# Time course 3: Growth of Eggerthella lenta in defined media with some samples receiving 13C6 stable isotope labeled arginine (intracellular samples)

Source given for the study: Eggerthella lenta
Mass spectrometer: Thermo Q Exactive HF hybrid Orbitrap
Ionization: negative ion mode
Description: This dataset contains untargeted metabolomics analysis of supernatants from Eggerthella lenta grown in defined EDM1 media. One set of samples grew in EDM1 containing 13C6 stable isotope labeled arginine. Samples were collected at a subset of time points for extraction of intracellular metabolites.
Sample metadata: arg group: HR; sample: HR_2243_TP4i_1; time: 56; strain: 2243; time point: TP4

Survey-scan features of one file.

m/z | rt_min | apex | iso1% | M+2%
192.9109 | 1.72 | 1.3e4 | - | -
185.9476 | 1.73 | 2.9e4 | - | -
187.9073 | 1.73 | 1.5e4 | - | -
189.9405 | 1.73 | 1.5e4 | - | -
101.9520 | 1.73 | 1.4e4 | - | -
184.9915 | 1.73 | 1.3e4 | - | -
98.9492 | 1.74 | 5.5e4 | - | -
146.9703 | 1.74 | 2.9e4 | - | -
231.9952 | 1.74 | 2.8e4 | - | -
223.9004 | 1.74 | 1.3e4 | - | -
172.0980 | 1.75 | 1.4e5 | - | -
144.0455 | 1.75 | 7.5e4 | - | -
124.9914 | 1.75 | 5.3e4 | - | -
171.0664 | 1.75 | 2.9e4 | - | -
172.8679 | 1.75 | 2.5e4 | - | -
215.0927 | 1.75 | 2.0e4 | - | -
255.0910 | 1.75 | 1.9e4 | - | -
127.0149 | 1.75 | 1.4e4 | - | -
200.0315 | 1.77 | 3.8e4 | - | -
138.0328 | 1.77 | 2.9e4 | - | -
234.9344 | 1.77 | 2.5e4 | - | -
138.0197 | 1.77 | 1.7e4 | - | -
136.0404 | 1.77 | 1.5e4 | - | -
231.9214 | 1.78 | 1.5e4 | - | -
90.9886 | 1.79 | 4.8e4 | - | -
61.9798 | 1.79 | 3.6e4 | - | -
190.8825 | 1.79 | 3.1e4 | - | -
142.9443 | 1.79 | 1.9e4 | - | -
150.9163 | 1.79 | 1.7e4 | - | -
195.8947 | 1.79 | 1.6e4 | - | -
163.8975 | 1.79 | 1.5e4 | - | -
173.0820 | 1.80 | 9.4e4 | - | -
103.0401 | 1.80 | 8.6e4 | - | -
199.8869 | 1.80 | 5.1e4 | - | -
190.9191 | 1.80 | 2.1e4 | - | -
354.0319 | 1.80 | 1.6e4 | - | -
185.0280 | 1.80 | 1.4e4 | - | -
158.8468 | 1.80 | 1.3e4 | - | -
390.8381 | 1.80 | 1.3e4 | - | -
265.1482 | 1.82 | 2.0e4 | - | -
190.8587 | 1.82 | 2.0e4 | - | -
184.8899 | 1.82 | 1.5e4 | - | -
160.8421 | 1.83 | 1.8e5 | - | -
197.8899 | 1.83 | 1.6e5 | - | -
180.8997 | 1.83 | 8.6e4 | - | -
153.9001 | 1.83 | 4.3e4 | - | -
170.8710 | 1.83 | 4.0e4 | - | -
100.9610 | 1.83 | 1.9e4 | - | -
187.8889 | 1.83 | 1.8e4 | - | -
187.8133 | 1.83 | 1.6e4 | - | -
212.0869 | 1.83 | 1.5e4 | - | -
261.8925 | 1.84 | 2.0e4 | - | -
199.0072 | 1.85 | 1.3e5 | - | -
126.8810 | 1.85 | 2.7e4 | - | -
164.0355 | 1.85 | 1.7e4 | - | -
155.8971 | 1.85 | 1.5e4 | - | -
167.9796 | 1.87 | 6.9e4 | - | -
386.8417 | 1.87 | 6.5e4 | - | -
146.9419 | 1.87 | 2.5e4 | - | -
207.0124 | 1.87 | 2.3e4 | - | -
403.8318 | 1.87 | 1.9e4 | - | -
264.9807 | 1.87 | 1.6e4 | - | -
84.0092 | 1.87 | 1.6e4 | - | -
157.8721 | 1.87 | 1.4e4 | - | -
100.9051 | 1.87 | 1.3e4 | - | -
190.9794 | 1.88 | 3.1e4 | - | -
135.0107 | 1.90 | 3.8e4 | - | -
145.8622 | 1.90 | 1.3e4 | - | -
117.0558 | 1.91 | 1.3e5 | - | -
166.0591 | 1.91 | 8.3e4 | 12 | -
211.0283 | 1.91 | 5.7e4 | - | -
164.8362 | 1.91 | 4.8e4 | - | -
113.0245 | 1.91 | 3.7e4 | - | -
185.0822 | 1.91 | 2.2e4 | - | -
65.0145 | 1.93 | 1.3e4 | - | -
244.1378 | 1.94 | 1.2e5 | 12 | -
317.8306 | 1.94 | 2.8e4 | - | -
190.8886 | 1.94 | 2.5e4 | - | -
277.8769 | 1.94 | 1.6e4 | - | -
231.9182 | 1.94 | 1.5e4 | - | -
315.8337 | 1.95 | 3.5e4 | - | -
340.8366 | 1.95 | 2.9e4 | - | -
217.1082 | 1.95 | 2.7e4 | - | -
335.8914 | 1.95 | 2.5e4 | - | -
270.9430 | 1.95 | 1.9e4 | - | -
91.0004 | 1.95 | 1.9e4 | - | -
118.0591 | 1.95 | 1.8e4 | - | -
215.0928 | 1.95 | 1.6e4 | - | -
162.8392 | 1.96 | 1.5e5 | - | -
128.8782 | 1.96 | 1.9e4 | - | -
168.9896 | 1.96 | 1.4e4 | - | -
112.9717 | 1.96 | 1.3e4 | - | -
100.9337 | 1.97 | 1.7e5 | - | -
141.8681 | 1.97 | 1.1e5 | - | -
185.8658 | 1.97 | 8.2e4 | - | -
265.8512 | 1.97 | 5.8e4 | - | -
182.8967 | 1.97 | 3.1e4 | - | -
231.8709 | 1.97 | 2.3e4 | - | -
91.0070 | 1.97 | 2.2e4 | - | -
376.8130 | 1.97 | 1.9e4 | - | -
271.1665 | 1.97 | 1.5e4 | - | -
130.0874 | 1.99 | 2.0e5 | - | -
191.8553 | 1.99 | 1.2e5 | - | -
143.8652 | 1.99 | 6.7e4 | - | -
219.8456 | 1.99 | 4.6e4 | - | -
259.8164 | 1.99 | 3.2e4 | - | -
190.8821 | 1.99 | 3.0e4 | - | -
146.9713 | 1.99 | 2.8e4 | - | -
146.9075 | 1.99 | 2.2e4 | - | -
356.8292 | 1.99 | 1.8e4 | - | -
163.9083 | 1.99 | 1.5e4 | - | -
102.9335 | 1.99 | 1.4e4 | - | -
210.8675 | 1.99 | 1.3e4 | - | -
366.8576 | 2.00 | 9.0e4 | - | -
103.9200 | 2.00 | 8.8e4 | - | -
213.8835 | 2.00 | 5.3e4 | - | -
218.8763 | 2.00 | 3.1e4 | - | -
326.0370 | 2.00 | 2.5e4 | - | -
191.0006 | 2.00 | 2.5e4 | - | -
171.0777 | 2.00 | 1.7e4 | - | -
230.1219 | 2.00 | 1.6e4 | - | -
357.8269 | 2.00 | 1.3e4 | - | -
186.8977 | 2.01 | 1.3e5 | - | -
263.9196 | 2.01 | 2.4e4 | - | -
219.9301 | 2.01 | 2.1e4 | - | -
130.0510 | 2.02 | 1.2e5 | - | -
324.8465 | 2.02 | 5.5e4 | - | -
159.8869 | 2.02 | 5.2e4 | - | -
188.8947 | 2.02 | 3.7e4 | - | -
201.0770 | 2.02 | 2.8e4 | - | -
355.8504 | 2.02 | 2.3e4 | - | -
66.0098 | 2.02 | 2.1e4 | - | -
212.0872 | 2.02 | 1.7e4 | - | -
118.0510 | 2.04 | 1.3e5 | - | -
204.9322 | 2.04 | 4.7e4 | - | -
166.8918 | 2.04 | 4.3e4 | - | -
232.8590 | 2.04 | 4.2e4 | - | -
163.9136 | 2.04 | 4.0e4 | - | -
222.8302 | 2.04 | 3.9e4 | - | -
205.9234 | 2.04 | 3.7e4 | - | -
242.9625 | 2.04 | 3.0e4 | - | -
211.9148 | 2.04 | 2.8e4 | - | -
237.8864 | 2.04 | 2.8e4 | - | -
212.0165 | 2.04 | 2.5e4 | - | -
343.8374 | 2.04 | 2.1e4 | - | -
101.9250 | 2.04 | 2.0e4 | - | -
165.9090 | 2.04 | 1.9e4 | - | -
231.8651 | 2.04 | 1.9e4 | - | -
216.8178 | 2.04 | 1.8e4 | - | -
311.1691 | 2.04 | 1.4e4 | - | -
226.9092 | 2.05 | 1.9e5 | - | -
292.8965 | 2.05 | 1.8e5 | - | -
163.9288 | 2.05 | 1.6e5 | - | -
161.9137 | 2.05 | 9.8e4 | - | -
383.8479 | 2.05 | 9.0e4 | - | -
209.9189 | 2.05 | 6.6e4 | - | -
249.9221 | 2.05 | 5.7e4 | - | -
319.8891 | 2.05 | 4.6e4 | - | -
379.8657 | 2.05 | 4.4e4 | - | -
129.9758 | 2.05 | 4.4e4 | - | -
222.9136 | 2.05 | 3.9e4 | - | -
183.8982 | 2.05 | 3.1e4 | - | -
294.8967 | 2.05 | 3.0e4 | - | -
184.9150 | 2.05 | 2.4e4 | - | -
365.8495 | 2.05 | 2.4e4 | - | -
358.8269 | 2.05 | 2.4e4 | - | -
165.9293 | 2.05 | 2.4e4 | - | -
216.9357 | 2.05 | 2.3e4 | - | -
102.9335 | 2.05 | 2.2e4 | - | -
158.0281 | 2.05 | 2.2e4 | - | -
125.8732 | 2.05 | 2.1e4 | - | -
250.8922 | 2.05 | 2.0e4 | - | -
355.8211 | 2.05 | 1.8e4 | - | -
235.9194 | 2.05 | 1.8e4 | - | -
60.4761 | 2.06 | 2.0e5 | - | -
336.8794 | 2.06 | 1.5e5 | - | -
122.8941 | 2.06 | 1.3e5 | - | -
61.9863 | 2.06 | 7.4e4 | - | -
282.8412 | 2.06 | 6.6e4 | - | -
60.9752 | 2.06 | 5.9e4 | - | -
385.8481 | 2.06 | 5.2e4 | - | -
60.9762 | 2.06 | 4.6e4 | - | -
124.8912 | 2.06 | 3.5e4 | - | -
134.8947 | 2.06 | 2.9e4 | - | -
221.8745 | 2.06 | 2.7e4 | - | -
246.9276 | 2.06 | 2.6e4 | - | -
245.8228 | 2.06 | 2.2e4 | - | -
182.9887 | 2.06 | 2.0e4 | - | -
288.9125 | 2.06 | 1.8e4 | - | -
290.9011 | 2.06 | 1.7e4 | - | -
198.9043 | 2.06 | 1.3e4 | - | -
149.9128 | 2.07 | 1.8e5 | - | -
193.9108 | 2.07 | 1.5e5 | - | -
276.8680 | 2.07 | 8.3e4 | - | -
269.9070 | 2.07 | 8.0e4 | - | -
252.9163 | 2.07 | 7.9e4 | - | -
180.9191 | 2.07 | 6.8e4 | - | -
228.9046 | 2.07 | 6.5e4 | - | -
265.9123 | 2.07 | 6.4e4 | - | -
303.8871 | 2.07 | 5.0e4 | - | -
273.8839 | 2.07 | 4.9e4 | - | -
251.8462 | 2.07 | 4.9e4 | - | -
316.9094 | 2.07 | 3.6e4 | - | -
382.8397 | 2.07 | 3.4e4 | - | -
368.8579 | 2.07 | 3.3e4 | - | -
89.9258 | 2.07 | 2.6e4 | - | -
223.9119 | 2.07 | 2.2e4 | - | -
135.9187 | 2.07 | 2.1e4 | - | -
211.9215 | 2.07 | 1.8e4 | - | -
249.8488 | 2.08 | 7.2e4 | - | -
231.9430 | 2.08 | 4.9e4 | - | -
315.9307 | 2.08 | 3.0e4 | - | -
245.9651 | 2.08 | 2.8e4 | - | -
246.8643 | 2.08 | 2.7e4 | - | -
333.8998 | 2.08 | 2.6e4 | - | -
234.8562 | 2.08 | 2.5e4 | - | -
387.8436 | 2.08 | 2.2e4 | - | -
61.4742 | 2.08 | 2.1e4 | - | -
206.9220 | 2.08 | 2.0e4 | - | -
278.8649 | 2.08 | 1.8e4 | - | -
367.8582 | 2.08 | 1.6e4 | - | -
60.7252 | 2.08 | 1.3e4 | - | -
309.8602 | 2.09 | 1.3e5 | - | -
63.9926 | 2.09 | 7.2e4 | - | -
180.0337 | 2.09 | 5.5e4 | - | -
224.8272 | 2.09 | 4.3e4 | - | -
241.8760 | 2.09 | 4.1e4 | - | -
124.9840 | 2.09 | 2.6e4 | - | -
61.4751 | 2.09 | 1.9e4 | - | -
250.9201 | 2.09 | 1.9e4 | - | -
384.8471 | 2.09 | 1.8e4 | - | -
241.8340 | 2.10 | 1.8e5 | - | -
91.0194 | 2.10 | 6.7e4 | - | -
286.8970 | 2.10 | 6.0e4 | - | -
162.9400 | 2.10 | 5.5e4 | - | -
259.8776 | 2.10 | 4.7e4 | - | -
62.9853 | 2.10 | 4.3e4 | - | -
311.8574 | 2.10 | 4.0e4 | - | -
243.8331 | 2.10 | 3.9e4 | - | -
218.0492 | 2.10 | 2.7e4 | - | -
292.8704 | 2.10 | 2.3e4 | - | -
145.9309 | 2.10 | 2.0e4 | - | -
296.8918 | 2.10 | 1.7e4 | - | -
112.0404 | 2.10 | 1.4e4 | - | -
182.9194 | 2.12 | 5.6e4 | - | -
90.9885 | 2.12 | 5.1e4 | - | -
284.8383 | 2.12 | 3.8e4 | - | -
186.9058 | 2.12 | 2.9e4 | - | -
197.9107 | 2.12 | 2.4e4 | - | -
178.9160 | 2.12 | 2.3e4 | - | -
194.9058 | 2.12 | 2.2e4 | - | -
261.8752 | 2.12 | 2.0e4 | - | -
326.8768 | 2.12 | 1.7e4 | - | -
370.8393 | 2.13 | 5.4e4 | - | -
341.8364 | 2.13 | 5.4e4 | - | -
214.8243 | 2.13 | 5.4e4 | - | -
216.8835 | 2.13 | 5.1e4 | - | -
161.8848 | 2.13 | 3.1e4 | - | -
104.9281 | 2.13 | 3.1e4 | - | -
217.8780 | 2.14 | 3.3e4 | - | -
214.8924 | 2.14 | 3.0e4 | - | -
185.9477 | 2.14 | 2.3e4 | - | -
91.0005 | 2.14 | 1.8e4 | - | -
96.0092 | 2.14 | 1.8e4 | - | -
185.8960 | 2.14 | 1.7e4 | - | -
235.9333 | 2.14 | 1.5e4 | - | -
364.8623 | 2.14 | 1.4e4 | - | -
119.0249 | 2.14 | 1.3e4 | - | -
215.0744 | 2.14 | 1.3e4 | - | -
451.8351 | 2.14 | 1.3e4 | - | -
372.8396 | 2.15 | 2.7e4 | - | -
356.8293 | 2.15 | 1.8e4 | - | -
290.8539 | 2.15 | 1.7e4 | - | -
157.8721 | 2.15 | 1.6e4 | - | -
302.8988 | 2.15 | 1.5e4 | - | -
218.8815 | 2.15 | 1.4e4 | - | -
98.9393 | 2.15 | 1.3e4 | - | -
360.8815 | 2.16 | 1.6e4 | - | -
403.8320 | 2.17 | 2.0e4 | - | -
391.8713 | 2.17 | 1.4e4 | - | -
91.0204 | 2.21 | 4.6e4 | - | -
267.8746 | 2.21 | 2.6e4 | - | -
113.0086 | 2.21 | 2.5e4 | - | -
112.9646 | 2.21 | 2.1e4 | - | -
190.9385 | 2.21 | 1.8e4 | - | -
219.8455 | 2.22 | 4.2e4 | - | -
129.0306 | 2.22 | 2.9e4 | - | -
221.8426 | 2.22 | 2.8e4 | - | -
188.9494 | 2.22 | 1.4e4 | - | -
153.9001 | 2.24 | 3.4e4 | - | -
165.0226 | 2.24 | 3.0e4 | - | -
214.9352 | 2.24 | 2.4e4 | - | -
157.0506 | 2.24 | 1.6e4 | - | -
255.9899 | 2.24 | 1.5e4 | - | -
95.0252 | 2.24 | 1.4e4 | - | -
386.8416 | 2.25 | 5.2e4 | - | -
275.9062 | 2.25 | 3.1e4 | - | -
150.9163 | 2.25 | 1.5e4 | - | -
316.9425 | 2.25 | 1.4e4 | - | -
210.8675 | 2.25 | 1.4e4 | - | -
482.7902 | 2.25 | 1.4e4 | - | -
197.8899 | 2.26 | 1.3e5 | - | -
267.8482 | 2.26 | 3.7e4 | - | -
343.0219 | 2.26 | 3.5e4 | - | -
231.8652 | 2.26 | 2.1e4 | - | -
187.8127 | 2.26 | 1.7e4 | - | -
118.0299 | 2.26 | 1.6e4 | - | -
245.0668 | 2.26 | 1.5e4 | - | -
229.8744 | 2.29 | 2.2e4 | - | -
340.8548 | 2.29 | 1.4e4 | - | -
261.8926 | 2.31 | 2.3e4 | - | -
263.8898 | 2.31 | 1.9e4 | - | -
351.8678 | 2.31 | 1.8e4 | - | -
334.8638 | 2.31 | 1.6e4 | - | -
155.8971 | 2.31 | 1.4e4 | - | -
111.0135 | 2.32 | 1.6e4 | - | -
227.8947 | 2.32 | 1.3e4 | - | -
321.8723 | 2.32 | 1.3e4 | - | -
110.9975 | 2.33 | 9.7e4 | - | -
61.9972 | 2.33 | 6.0e4 | - | -
298.9431 | 2.33 | 1.9e4 | - | -
203.0928 | 2.33 | 1.7e4 | - | -
138.8602 | 2.35 | 2.3e4 | - | -
190.8885 | 2.35 | 1.9e4 | - | -
260.9463 | 2.35 | 1.6e4 | - | -
179.0076 | 2.35 | 1.4e4 | - | -
100.9050 | 2.35 | 1.3e4 | - | -
173.0820 | 2.35 | 1.3e4 | - | -
169.0177 | 2.36 | 1.6e5 | - | -
336.8590 | 2.36 | 8.8e4 | 15 | -
112.0171 | 2.36 | 5.9e4 | - | -
297.9537 | 2.36 | 4.5e4 | 13 | -
258.9509 | 2.36 | 3.9e4 | - | -
138.9069 | 2.36 | 1.9e4 | - | -
118.0047 | 2.36 | 1.6e4 | - | -
210.9164 | 2.36 | 1.4e4 | - | -
157.9313 | 2.36 | 1.4e4 | - | -
173.9263 | 2.37 | 1.2e5 | - | -
180.8997 | 2.37 | 9.8e4 | - | -
349.8675 | 2.37 | 7.1e4 | - | -
98.9492 | 2.37 | 5.4e4 | - | -
256.9504 | 2.37 | 4.9e4 | - | -
136.9098 | 2.37 | 4.9e4 | - | -
165.0226 | 2.37 | 3.4e4 | - | -
182.8966 | 2.37 | 3.0e4 | - | -
174.0157 | 2.37 | 1.9e4 | - | -
208.9187 | 2.37 | 1.8e4 | - | -
82.9542 | 2.37 | 1.8e4 | - | -
190.9182 | 2.37 | 1.8e4 | - | -
231.9182 | 2.37 | 1.7e4 | - | -
114.9899 | 2.37 | 1.5e4 | - | -
297.8695 | 2.37 | 1.5e4 | - | -
417.8550 | 2.37 | 1.5e4 | - | -
185.0933 | 2.37 | 1.4e4 | - | -
184.8899 | 2.37 | 1.4e4 | - | -
214.8682 | 2.37 | 1.4e4 | - | -
110.6912 | 2.37 | 1.3e4 | - | -
100.9462 | 2.38 | 1.9e4 | - | -
126.8810 | 2.39 | 2.5e4 | - | -
183.0333 | 2.42 | 2.3e4 | - | -
408.8237 | 2.42 | 1.9e4 | - | -
354.0318 | 2.42 | 1.8e4 | - | -
340.8364 | 2.43 | 2.5e4 | - | -
292.8701 | 2.43 | 1.3e4 | - | -
206.0824 | 2.46 | 3.7e4 | - | -
187.0613 | 2.46 | 2.7e4 | - | -
126.9359 | 2.46 | 2.6e4 | - | -
145.8622 | 2.46 | 1.5e4 | - | -
343.0916 | 2.46 | 1.4e4 | - | -
257.8194 | 2.47 | 1.3e5 | - | -
258.9161 | 2.47 | 6.2e4 | - | -
315.8336 | 2.47 | 4.7e4 | - | -
170.8710 | 2.47 | 4.3e4 | - | -
326.0369 | 2.47 | 2.5e4 | - | -
212.1318 | 2.47 | 2.4e4 | - | -
214.9381 | 2.47 | 2.0e4 | - | -
169.0507 | 2.47 | 1.9e4 | - | -
188.0752 | 2.47 | 1.7e4 | - | -
327.8595 | 2.47 | 1.5e4 | - | -
150.0311 | 2.47 | 1.4e4 | - | -
192.9109 | 2.47 | 1.4e4 | - | -
143.8652 | 2.48 | 7.5e4 | - | -
91.0005 | 2.48 | 1.9e4 | - | -
264.9476 | 2.48 | 1.3e4 | - | -
232.0828 | 2.49 | 1.7e4 | - | -
212.0872 | 2.49 | 1.5e4 | - | -
270.9430 | 2.49 | 1.5e4 | - | -
350.8685 | 2.49 | 1.3e4 | - | -
231.9989 | 2.51 | 1.8e4 | - | -
212.1339 | 2.52 | 2.1e4 | - | -
364.8738 | 2.52 | 1.4e4 | - | -
317.8306 | 2.53 | 3.3e4 | - | -
112.9907 | 2.53 | 1.4e4 | - | -
253.0932 | 2.54 | 4.7e4 | - | -
103.0402 | 2.54 | 3.6e4 | - | -
146.9416 | 2.54 | 1.5e4 | - | -
135.0106 | 2.56 | 7.5e4 | - | -
149.0278 | 2.56 | 6.1e4 | - | -
212.0179 | 2.56 | 2.4e4 | - | -
348.8595 | 2.56 | 2.2e4 | - | -
